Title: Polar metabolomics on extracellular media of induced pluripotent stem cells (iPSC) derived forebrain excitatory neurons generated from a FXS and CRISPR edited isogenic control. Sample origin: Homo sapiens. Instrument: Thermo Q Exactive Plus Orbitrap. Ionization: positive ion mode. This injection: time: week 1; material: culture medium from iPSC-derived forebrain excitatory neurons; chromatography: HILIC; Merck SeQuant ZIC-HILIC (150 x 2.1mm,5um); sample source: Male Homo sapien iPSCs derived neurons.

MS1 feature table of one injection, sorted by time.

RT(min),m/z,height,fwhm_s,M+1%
8.29,204.087,1.6e5,22,-
8.29,110.075,1.5e5,35,-
8.29,148.087,1.1e5,26,-
8.29,348.070,1.0e5,17,-
8.29,124.041,9.2e4,6,-
8.29,146.165,6.9e4,93,-
8.29,368.091,6.3e4,14,-
8.29,181.028,5.8e4,10,-
8.29,214.071,3.8e4,9,-
8.31,402.128,2.8e5,16,-
8.31,157.083,1.6e5,23,-
8.31,130.098,1.1e5,20,-
8.31,118.082,1.0e5,13,-
8.31,190.097,9.2e4,38,-
8.31,200.066,7.1e4,46,-
8.31,346.097,7.1e4,19,-
8.31,559.095,6.4e4,7,-
8.31,188.128,5.8e4,10,-
8.31,155.154,5.8e4,19,-
8.31,227.102,4.8e4,22,-
8.34,367.066,4.6e5,38,-
8.34,142.123,4.1e5,20,-
8.34,147.070,3.6e5,13,-
8.34,315.115,2.4e5,13,-
8.34,147.068,1.9e5,10,-
8.34,324.115,1.2e5,14,-
8.34,360.061,9.0e4,9,-
8.34,340.093,8.7e4,19,-
8.34,102.075,8.6e4,16,-
8.34,147.092,8.2e4,13,-
8.34,365.087,7.5e4,9,-
8.34,133.076,6.9e4,32,-
8.34,158.077,5.5e4,59,-
8.34,216.123,5.5e4,13,-
8.34,196.097,4.0e4,13,-
8.36,147.081,4.8e5,13,-
8.36,331.092,2.3e5,12,-
8.36,111.069,2.1e5,25,-
8.36,126.022,1.7e5,14,-
8.36,380.047,1.6e5,14,-
8.36,147.086,1.5e5,10,-
8.36,166.097,1.5e5,38,-
8.36,110.076,1.4e5,12,-
8.36,186.076,1.4e5,16,-
8.36,210.072,1.3e5,17,-
8.36,156.087,1.3e5,7,-
8.36,169.986,1.0e5,13,-
8.36,477.162,1.0e5,7,-
8.36,181.097,8.7e4,52,-
8.36,382.043,8.3e4,14,-
8.36,381.045,8.2e4,12,-
8.36,147.019,8.0e4,17,-
8.36,147.095,7.9e4,16,-
8.36,470.143,7.5e4,12,-
8.36,238.118,7.0e4,42,-
8.36,105.066,6.5e4,52,-
8.36,197.129,6.5e4,35,-
8.36,129.139,5.9e4,80,-
8.36,164.082,5.5e4,39,-
8.36,129.074,5.2e4,12,-
8.38,126.055,5.1e5,43,-
8.38,185.032,1.8e5,13,-
8.38,112.059,1.7e5,36,-
8.38,220.108,1.6e5,36,-
8.38,337.097,1.5e5,12,-
8.38,112.040,1.3e5,14,-
8.38,353.074,1.2e5,12,-
8.38,84.042,1.2e5,10,-
8.38,359.091,1.1e5,14,-
8.38,151.087,1.1e5,39,-
8.38,505.147,1.0e5,6,-
8.38,226.050,1.0e5,20,-
8.38,521.126,6.5e4,10,-
8.38,359.063,5.4e4,10,-
8.38,166.134,5.3e4,45,-
8.41,130.046,4.4e5,9,-
8.41,81.045,3.5e5,182,-
8.41,130.043,2.8e5,12,-
8.41,156.068,2.1e5,35,-
8.41,154.087,1.2e5,48,-
8.41,225.087,1.1e5,17,-
8.41,260.074,9.0e4,12,-
8.41,124.041,8.5e4,9,-
8.41,165.102,8.2e4,59,-
8.41,95.013,5.6e4,9,-
8.41,418.101,5.5e4,9,-
8.41,76.040,5.4e4,13,-
8.41,103.055,5.3e4,7,-
8.43,130.045,5.0e5,13,-
8.43,131.047,2.8e5,14,-
8.43,80.050,2.2e5,17,-
8.43,130.057,2.0e5,12,-
8.43,253.023,2.0e5,77,-
8.43,358.065,1.8e5,17,-
8.43,85.029,1.7e5,19,-
8.43,255.097,1.2e5,17,-
8.43,192.044,7.2e4,13,-
8.43,88.078,6.1e4,10,-
8.43,199.108,5.7e4,32,-
8.46,290.084,4.3e5,14,-
